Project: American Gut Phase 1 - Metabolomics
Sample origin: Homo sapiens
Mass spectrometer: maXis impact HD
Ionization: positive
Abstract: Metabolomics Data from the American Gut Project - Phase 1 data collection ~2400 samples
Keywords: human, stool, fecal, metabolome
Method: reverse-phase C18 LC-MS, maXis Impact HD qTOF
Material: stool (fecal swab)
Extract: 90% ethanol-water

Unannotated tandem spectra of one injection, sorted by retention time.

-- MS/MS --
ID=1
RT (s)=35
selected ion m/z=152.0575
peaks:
89.0614|5
107.0509|3
110.0609|9
111.0116|2
118.0355|2
135.0290|15
135.0539|2
136.0410|2
146.0331|3
152.0570|100

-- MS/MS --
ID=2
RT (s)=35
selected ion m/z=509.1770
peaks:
119.0489|4
123.0451|6
136.0754|15
147.0431|4
152.0709|6
153.0745|3
165.0551|34
166.0604|3
182.0818|100
183.0808|8
281.0761|3

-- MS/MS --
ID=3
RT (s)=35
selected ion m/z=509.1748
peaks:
80.0470|2
87.9341|2
123.0455|9
124.0481|3
136.0760|24
138.0560|2
152.0730|10
165.0560|23
174.0577|2
182.0818|100
183.0794|11
184.0828|2
229.0540|3
236.1250|3
245.1118|2
253.0828|3
424.1779|3
434.1212|3
472.1920|4
490.1988|2

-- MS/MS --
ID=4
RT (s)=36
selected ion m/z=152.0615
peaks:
89.0586|47
107.0710|12
110.0120|8
110.0376|8
110.0591|21
122.0738|14
123.0247|12
128.0480|8
130.0159|10
133.0806|10
135.0311|100
136.0350|7

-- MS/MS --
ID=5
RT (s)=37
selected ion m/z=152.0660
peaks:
89.0585|39
110.0569|17
112.0019|8
118.0851|9
126.0926|10
128.0175|7
128.0450|10
130.0169|10
133.0858|14
135.0293|100

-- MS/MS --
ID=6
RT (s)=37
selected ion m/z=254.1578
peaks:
98.0601|3
125.0727|8
137.0443|8
166.1363|2
167.1187|10
194.1311|8
195.1133|73
196.1161|7
254.1617|100

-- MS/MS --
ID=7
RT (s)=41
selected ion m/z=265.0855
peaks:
104.0518|27
130.0883|5
133.0330|37
137.1109|7
144.0651|6
150.0572|43
152.0582|29
154.0486|17
156.0692|8
158.1009|7
169.0987|7
171.0757|31
174.0585|6
181.0102|8
183.2044|6
188.0345|6
200.1244|7
200.9453|6
204.1194|6
209.0563|6
211.0118|5
217.0636|8
218.0838|7
219.0533|5
219.0772|19
220.0777|9
265.0874|100

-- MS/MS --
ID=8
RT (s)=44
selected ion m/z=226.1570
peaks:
84.0839|8
97.9678|4
100.0385|7
114.0683|5
125.0711|22
127.0400|10
129.1053|8
135.0459|6
136.1158|5
137.0378|6
143.0587|8
151.0390|5
153.0637|6
156.1341|4
175.1190|12
176.1220|5
181.0958|10
184.1082|5
197.1058|7
208.1212|10
209.0944|5
209.1276|75
210.0813|8
210.1325|8
215.8738|6
216.1332|4
218.0793|7
226.1545|100

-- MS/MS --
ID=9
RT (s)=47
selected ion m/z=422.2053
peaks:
86.0971|44
130.0478|19
147.0767|13
147.1147|12
164.1048|19
194.1171|21
196.1320|11
201.0870|13
201.1214|11
202.0755|10
204.0893|13
212.1272|17
219.1382|10
230.1401|21
239.1298|10
255.0948|10
260.1648|14
320.1617|9
338.1713|90
339.1742|16
350.1693|22
368.1819|89
369.1806|15
386.1895|100
387.1867|24
388.2166|11
404.2058|92
405.2065|9

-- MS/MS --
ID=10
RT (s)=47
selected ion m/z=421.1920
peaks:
86.0973|31
130.0491|15
147.0786|6
164.1076|19
170.1215|6
194.1145|13
196.1315|11
201.0891|8
203.0661|11
212.1274|10
219.1350|12
225.0846|10
230.1412|38
239.1388|8
260.1573|11
260.1936|9
289.1582|6
316.1501|14
317.1496|7
338.1720|56
339.1689|14
351.1784|8
368.1822|51
369.1842|13
386.1924|100
387.1940|19
404.2016|44
404.2493|8

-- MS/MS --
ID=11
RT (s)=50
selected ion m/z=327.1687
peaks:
95.0612|5
97.0307|7
110.0615|4
112.0832|5
124.0862|5
127.0494|10
129.1006|7
141.0190|6
145.0488|13
152.0701|100
153.0736|7
157.8648|6
159.0216|5
163.0633|9
168.0742|5
179.0793|7
201.0073|5
214.1180|6
218.0791|6
219.0021|6
227.1217|6
265.1062|11
266.0019|9
276.1579|6
285.1057|8
299.0407|7
310.0965|6
327.1682|12

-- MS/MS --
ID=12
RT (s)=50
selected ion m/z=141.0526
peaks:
97.9705|17
113.0687|6
113.9630|11
115.9842|7
117.9687|8
123.0390|4
129.9551|6
131.9715|12
141.0530|100

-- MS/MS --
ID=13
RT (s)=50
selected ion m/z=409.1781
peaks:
81.0362|4
86.0978|5
156.0696|7
164.1076|7
166.1230|4
194.1146|8
196.1361|5
208.0253|5
212.1298|18
229.1185|5
230.1416|32
231.1544|4
233.0175|5
247.1280|20
248.1502|5
291.0813|7
324.1516|6
324.1981|4
325.1408|54
326.1439|11
344.9714|4
355.1531|13
373.1601|100
374.1720|10
389.9733|4
391.1725|60
392.1732|9
409.1799|54

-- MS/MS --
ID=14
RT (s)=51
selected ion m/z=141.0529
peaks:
79.0175|6
84.9653|5
97.9644|8
109.0715|7
113.0288|6
113.0724|6
113.0960|6
116.9680|11
131.9734|10
141.0516|100

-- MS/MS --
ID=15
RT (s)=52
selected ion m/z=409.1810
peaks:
81.0352|5
85.0274|8
86.0974|12
164.1067|26
168.1030|8
184.1344|4
189.0060|5
194.1193|6
196.1329|4
207.0171|5
212.0530|12
212.1264|6
213.1320|4
230.1397|43
247.1251|17
291.0716|5
291.1081|4
307.1274|6
325.0839|4
325.1402|52
326.1463|8
355.1519|6
373.1610|100
374.1606|11
390.2270|8
391.1732|57
392.1792|11
409.1812|30

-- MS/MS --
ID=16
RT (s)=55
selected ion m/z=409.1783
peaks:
86.0958|20
125.0468|3
138.0603|4
150.9725|4
164.1103|15
180.0676|7
194.1107|5
196.1386|6
212.1296|11
230.1408|32
231.1373|4
233.0100|5
247.1310|14
248.1400|5
260.0781|4
278.0938|4
291.0782|5
325.1387|52
326.1423|11
337.1421|5
355.1517|16
373.1187|4
373.1588|100
374.1648|20
391.1701|50
392.1677|7
393.1667|5
409.1817|49

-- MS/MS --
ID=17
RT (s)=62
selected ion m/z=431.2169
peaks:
107.0614|13
116.0721|20
136.0857|10
137.0450|25
138.0739|11
182.1150|12
189.0821|10
194.0879|10
218.0894|17
220.0458|10
223.1523|11
236.1030|24
237.1067|18
243.8632|11
254.1097|23
255.1180|13
258.0060|10
265.1142|12
269.1604|21
347.1741|36
349.1883|14
395.1944|71
397.1925|15
408.4377|11
413.1957|22
414.1190|12
414.2081|13
431.2108|100

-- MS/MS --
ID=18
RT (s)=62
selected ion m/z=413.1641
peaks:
126.9662|9
136.0728|8
150.0551|22
176.0745|9
184.0968|11
190.0590|9
191.0593|11
200.0892|10
208.0401|8
218.1096|13
220.1003|8
226.0404|16
251.1100|17
288.1082|11
297.0909|13
317.1197|17
329.1208|33
330.1194|11
331.1314|15
351.0049|11
359.1248|36
361.1339|9
377.1391|59
378.1381|10
379.1379|9
384.0601|11
395.1500|100
413.1607|36

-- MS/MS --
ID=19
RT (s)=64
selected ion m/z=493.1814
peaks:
116.0730|6
120.0813|46
129.1013|7
131.0469|7
133.0627|6
152.0694|16
153.1065|9
166.0874|100
167.0893|31
177.1056|7
201.1226|7
221.9913|6
229.1113|7
231.0982|10
309.0214|8
314.9063|7
328.1058|6
330.0721|7
358.1598|6
364.1067|9
399.0281|6
434.9606|6
474.2171|10
477.1374|7
477.2502|12
490.2162|19
490.2640|6
491.1083|8

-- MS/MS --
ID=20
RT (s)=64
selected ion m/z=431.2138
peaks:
111.0519|6
132.0630|7
152.0586|11
165.0714|6
190.0979|16
216.0783|10
236.0998|13
251.1469|6
254.1162|24
258.0134|8
259.1475|7
264.0960|15
265.0967|8
269.1598|21
282.1100|6
284.0269|7
297.9939|7
327.0379|10
327.1490|7
341.1656|6
347.1685|21
347.2191|6
377.2061|6
382.0075|6
388.0673|8
395.1913|83
413.2044|66
431.2148|100

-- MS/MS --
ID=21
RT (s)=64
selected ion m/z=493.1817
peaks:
86.0989|5
103.0611|6
120.0821|28
152.0742|8
166.0632|4
166.0869|100
167.0882|12
229.1071|4
244.0134|3
260.1954|4
262.0976|4
279.1907|3
314.0580|6
346.1360|4
354.2354|3
358.1674|6
360.0113|4
360.1627|5
366.9959|3
372.0590|5
394.0513|3
398.0255|5
420.0929|3
479.1321|5
490.2056|10
490.2488|6
491.2396|3

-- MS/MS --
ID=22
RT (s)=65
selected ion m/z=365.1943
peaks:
86.0868|7
120.0790|8
126.0026|9
159.0743|8
164.1093|16
168.0179|9
178.1245|14
188.0762|8
196.1331|13
208.0110|8
208.0377|10
212.1336|12
216.0851|8
223.0692|7
226.0356|8
230.0845|7
230.1340|19
231.0627|7
271.0790|9
280.9668|8
281.1574|16
282.1524|16
312.1583|7
329.1694|100
347.1785|29
348.1747|8
350.1964|8
365.1964|52

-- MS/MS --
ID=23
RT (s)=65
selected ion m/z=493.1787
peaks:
120.0808|18
121.0788|5
125.0659|6
133.0613|7
149.1684|4
152.0676|17
166.0864|100
167.0888|7
201.1257|4
218.0917|5
244.0932|5
257.9395|6
261.1193|5
268.0011|6
287.0891|4
299.0916|4
311.2195|4
329.1193|9
345.0965|4
359.1665|4
360.1062|5
362.0252|7
383.6837|5
388.1859|4
411.0676|4
451.2618|4
474.1927|4
490.1529|5

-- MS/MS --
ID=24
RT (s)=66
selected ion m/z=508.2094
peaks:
138.0548|9
145.1376|10
152.0714|22
166.0842|14
181.0944|8
182.0694|18
185.0677|10
195.1116|17
196.1184|11
200.0946|10
223.1050|11
231.1087|8
237.1210|17
245.1125|40
246.1219|18
253.1231|8
254.1594|17
309.1585|8
336.0137|9
380.1419|17
410.1490|16
424.1725|47
425.1753|19
459.1260|9
472.1864|24
490.2034|38
491.2210|11
508.2125|100

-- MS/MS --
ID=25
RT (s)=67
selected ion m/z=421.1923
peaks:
86.0975|65
130.0490|14
139.0520|10
164.1075|26
175.0700|11
184.0592|17
194.1150|17
196.0407|11
199.1384|10
203.0670|18
212.1238|20
219.1366|27
225.0871|15
230.1376|63
260.1602|12
305.1511|10
316.1524|41
321.1456|20
333.1528|13
338.1755|100
339.1682|36
340.1544|14
350.1729|15
368.1805|80
369.1920|10
386.1925|88
387.1837|24
404.2035|64

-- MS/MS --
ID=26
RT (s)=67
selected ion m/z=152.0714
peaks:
96.0971|11
108.9610|10
110.0697|12
115.0596|10
132.9970|10
133.9264|11
135.0326|100
136.0247|23

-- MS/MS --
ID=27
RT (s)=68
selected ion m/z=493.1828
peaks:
85.0279|3
120.0821|31
134.0615|2
152.0686|11
153.0718|3
166.0862|100
167.0865|11
209.0579|3
210.0539|3
212.0780|2
226.0433|4
241.0689|2
320.1525|2
328.1084|3
341.0711|2
379.4673|4
385.1090|2
446.0833|2

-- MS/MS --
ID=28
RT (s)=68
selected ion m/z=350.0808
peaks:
86.1015|14
133.1020|14
140.0167|100
150.8938|8
159.0263|8
166.0331|13
166.0947|7
168.1018|8
176.1057|7
178.1156|8
182.0290|37
183.0257|7
184.0228|7
186.0090|8
190.1156|11
208.0444|20
209.0427|8
217.0641|11
231.1405|16
236.0088|11
246.1445|9
254.0500|10
267.1405|10
271.0725|41
286.1027|7
323.0423|7
331.0479|7
333.1667|21

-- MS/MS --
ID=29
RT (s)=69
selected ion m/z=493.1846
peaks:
104.0548|3
120.0818|29
130.9760|5
131.0158|4
131.0477|4
135.0351|3
146.0594|3
149.0578|6
152.0685|15
153.0713|3
166.0859|100
167.0904|15
179.1269|3
187.0986|3
244.0998|3
274.8483|3
287.0493|3
326.9638|4
327.0896|4
328.1006|4
334.1519|4
362.6634|4
380.9442|4
384.1814|4
385.0488|5
442.1762|4
454.1790|4
490.2243|3

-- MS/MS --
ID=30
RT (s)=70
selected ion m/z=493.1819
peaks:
109.0949|3
120.0815|61
121.0844|10
131.0526|5
137.0474|3
152.0205|2
152.0719|8
153.0784|4
159.0283|4
166.0322|3
166.0859|100
167.0898|15
183.1109|3
217.0752|3
232.0125|2
248.0044|3
260.1474|3
262.1076|3
289.0283|2
307.0400|4
308.1329|2
328.1099|6
331.1581|3
354.8652|3
450.0816|2
490.2253|5
491.0951|3
491.2172|2

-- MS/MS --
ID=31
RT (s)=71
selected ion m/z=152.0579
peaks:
89.0569|2
109.0554|3
110.0325|1
110.0547|2
111.0391|2
135.0302|24
152.0578|100

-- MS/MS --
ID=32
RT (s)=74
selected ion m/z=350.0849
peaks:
125.0290|8
130.0553|9
140.0161|30
143.0615|6
145.0621|7
174.0528|39
175.0569|7
182.0289|32
189.1195|11
190.1199|6
208.0412|20
211.0737|8
225.0012|7
225.0638|9
230.1391|15
240.1294|9
241.0450|7
242.0108|6
267.0891|9
267.1350|24
271.0753|46
282.2929|7
315.1613|32
328.6689|8
330.1766|7
332.1292|15
333.1668|10
350.0824|100

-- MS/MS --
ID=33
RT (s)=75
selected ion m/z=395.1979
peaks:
86.0961|20
125.9249|6
150.0571|6
161.0686|6
164.1085|20
166.1217|5
182.0237|7
196.1342|8
212.1300|13
230.1379|44
231.1467|5
233.1507|8
236.1180|6
264.1024|5
267.1739|7
269.0616|8
285.1550|8
310.9169|5
311.1587|65
311.2113|7
312.1624|5
315.0228|5
319.1841|6
341.1646|23
359.1808|100
360.1869|8
377.1911|45
379.2069|5

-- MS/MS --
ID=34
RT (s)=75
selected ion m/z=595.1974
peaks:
138.0551|5
139.9971|5
140.0170|17
152.0576|100
153.0594|10
166.0255|6
166.0907|11
175.1175|6
182.0292|6
184.0093|7
195.1535|6
202.0573|5
207.1172|4
225.0184|5
262.0903|6
268.1044|52
270.0967|5
271.0757|43
288.9727|5
297.1184|7
306.0002|4
330.1020|5
398.1422|5
411.0139|6
434.1835|4
452.9704|5
576.2630|5
593.2704|6

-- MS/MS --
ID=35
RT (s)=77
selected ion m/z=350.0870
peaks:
86.1000|10
126.0908|8
133.0475|7
140.0160|25
166.0337|15
170.1237|8
171.1144|10
174.0509|32
175.0583|16
176.0981|7
182.0282|24
188.1309|13
189.1219|8
199.1045|7
201.0395|7
208.0397|7
212.1294|13
230.1398|22
267.1330|46
271.0818|36
271.1174|7
272.1290|7
294.1526|8
315.1552|35
321.0695|7
323.0051|9
333.1599|39
350.0827|100

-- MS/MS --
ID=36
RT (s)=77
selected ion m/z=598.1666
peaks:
140.0184|31
141.0161|7
152.0634|14
159.0343|6
166.0277|7
167.0877|7
182.0280|37
183.0238|7
183.0921|7
203.0004|10
208.0428|28
225.0720|7
227.9556|7
231.0181|5
235.0371|7
254.1633|6
268.1017|8
269.1397|4
271.0754|100
272.0712|10
297.0925|6
325.0277|6
327.0421|6
331.9647|6
350.1003|12
409.0246|8
468.0978|5
475.0665|7

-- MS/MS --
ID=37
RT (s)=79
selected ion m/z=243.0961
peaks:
110.0208|5
117.0546|19
127.0517|100
128.0453|6
165.1301|5
175.1169|6
180.1255|6
221.0390|5
225.0917|6
225.1235|6
228.1388|5
243.0939|5

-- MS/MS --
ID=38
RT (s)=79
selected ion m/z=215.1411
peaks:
90.0549|7
97.0530|6
102.0543|11
116.0698|100
117.0730|6
126.0586|9
127.0412|8
128.1033|7
135.0717|6
136.0747|8
155.9915|10
156.0998|7
161.0653|18
164.0491|10
168.1017|16
170.1262|9
175.1159|15
180.0616|5
185.1368|8
187.1071|10
187.1488|7
197.0336|7
198.0397|7
200.1788|12
201.0703|7
211.1213|6
215.1402|77

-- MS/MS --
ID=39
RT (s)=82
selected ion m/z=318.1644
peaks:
84.0815|12
86.0970|100
90.0539|7
98.0989|7
142.0676|5
144.1052|6
159.1148|6
163.0863|6
169.9581|5
182.0275|6
185.0927|7
188.0566|7
188.1073|12
201.1175|21
202.1092|6
203.0716|6
205.0840|33
224.1083|8
229.1174|34
247.1304|5
248.0767|7
255.9743|7
256.1506|10
261.1232|27
268.0613|8
275.0520|7
303.1478|12
318.1607|31

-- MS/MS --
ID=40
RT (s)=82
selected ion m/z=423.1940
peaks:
86.0973|15
130.0481|9
136.0046|10
147.1200|9
148.0643|11
164.1057|13
165.1131|12
185.1423|9
194.1154|11
195.1478|12
197.1371|10
224.0336|12
230.1427|29
241.1586|17
274.0984|13
289.1649|10
329.1356|9
338.1668|19
338.1992|12
339.1522|47
340.1601|10
343.1918|9
387.1750|100
387.2563|11
388.1763|12
405.1905|52
406.1980|21
423.1935|59

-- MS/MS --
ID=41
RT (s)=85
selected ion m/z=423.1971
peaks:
86.0944|14
140.0997|9
148.0603|10
164.1120|24
166.0660|9
170.1239|10
174.0586|13
195.1444|10
212.1241|19
213.1391|12
230.1373|63
231.1443|15
241.1504|16
261.1454|21
262.1492|17
317.6699|11
321.1478|18
338.1783|22
338.2037|20
339.1530|44
340.1571|23
368.1775|12
387.1777|100
388.1862|17
404.2402|20
405.1852|51
406.2429|9
423.1944|91

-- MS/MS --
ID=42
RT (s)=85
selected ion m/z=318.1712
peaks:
86.0964|100
90.0543|4
103.0366|5
107.9942|6
120.0133|4
121.0387|4
123.1165|5
134.0623|5
142.0923|7
150.0638|4
165.1020|4
171.1121|7
186.0949|5
201.1204|12
205.0864|23
206.0814|4
215.0826|5
216.1021|5
229.1185|50
231.1196|4
247.0834|5
261.1186|4
262.0750|5
272.1543|8
273.0842|5
316.0978|4
316.6566|10
318.1678|32

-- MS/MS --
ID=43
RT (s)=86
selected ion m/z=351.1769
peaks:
135.0539|7
140.0154|37
141.0116|6
147.0495|7
164.1094|16
178.0694|8
182.0232|32
189.1282|12
194.1215|8
196.1407|13
208.0414|26
211.0709|6
212.1313|10
220.0143|7
230.1358|17
231.1477|6
254.0443|13
263.0616|7
267.1350|28
268.1385|18
271.0691|16
271.0870|12
315.1549|100
316.0069|6
332.1103|10
333.1658|34
349.0775|7
351.1797|10

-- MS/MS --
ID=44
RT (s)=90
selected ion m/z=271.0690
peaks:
140.0168|100
141.0199|7
142.0146|3
149.0045|2
166.0325|20
182.0269|74
183.0294|6
197.0942|6
208.0423|33
209.0460|5
225.0699|13
226.0759|2
229.0667|2
254.0482|10

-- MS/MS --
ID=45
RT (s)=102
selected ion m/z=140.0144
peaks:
82.0313|9
84.0456|8
95.9737|6
96.0433|7
97.0448|10
112.0254|8
116.9624|8
119.0499|11
121.9709|5
126.9613|5
128.9622|6
140.0160|100

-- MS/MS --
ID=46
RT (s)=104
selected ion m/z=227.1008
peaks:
84.0460|37
86.0964|5
108.9749|5
116.0722|88
117.0747|6
123.0449|3
130.0518|6
133.1007|7
140.0168|5
142.1120|6
164.0686|4
167.0339|5
169.0941|4
175.1187|3
176.9951|4
179.9647|3
181.0984|8
182.1010|3
183.1143|5
184.1174|3
207.1104|6
208.8000|4
209.0936|40
210.1021|11
220.0494|5
227.1011|100

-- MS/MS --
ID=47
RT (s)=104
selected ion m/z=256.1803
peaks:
84.0816|2
85.0391|2
93.0693|3
99.0647|3
124.0405|2
125.0666|2
134.0920|2
136.0406|3
152.1075|8
154.0005|2
167.1272|3
169.1305|18
174.0231|7
179.0194|2
195.1106|2
196.1166|5
197.1290|58
198.1355|3
211.1598|2
212.1544|3
214.1533|3
219.0732|2
224.1285|2
238.1184|3
239.1494|10
245.1489|3
254.1574|3
256.1779|100

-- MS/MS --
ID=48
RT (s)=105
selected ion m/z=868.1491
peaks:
132.1011|5
133.1017|2
201.0770|3
201.1240|18
202.1225|2
229.1109|2
247.1292|100
248.1342|9
249.0852|5
249.1354|3
269.9337|3
271.0820|2
393.9727|2
540.0111|2
622.0291|37
623.0311|6
644.0076|2
644.0302|2
678.2398|2

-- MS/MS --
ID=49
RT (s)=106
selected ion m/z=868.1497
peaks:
132.1014|4
201.1237|19
247.1291|100
248.1332|13
249.0860|5
622.0322|36
623.0347|4

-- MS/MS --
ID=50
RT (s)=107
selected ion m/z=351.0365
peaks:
127.0387|3
140.0169|73
141.0193|8
142.0105|4
166.0347|9
180.0765|3
182.0263|50
183.0296|10
201.0566|3
208.0425|44
221.1186|4
225.0748|16
226.0663|4
227.1996|3
242.0939|3
254.0493|13
267.1330|13
268.1259|3
270.1588|6
271.0746|100
272.0790|12
273.0637|3
297.1499|3
301.0710|6
302.0803|3
315.1516|13
335.1624|3
349.1808|4

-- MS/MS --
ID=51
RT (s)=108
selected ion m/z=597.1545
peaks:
126.0543|4
132.1054|5
138.0531|4
140.0147|7
166.0311|4
181.1020|3
182.0273|17
186.0753|9
201.1225|8
204.0863|5
208.0466|14
230.9762|4
233.1542|9
245.0025|3
247.1286|32
248.1323|10
249.1374|4
254.0478|6
271.0204|3
271.0761|100
272.0780|5
273.0701|9
293.0233|3
293.0576|6
348.1806|3
419.1430|3
468.6870|2
517.1949|5
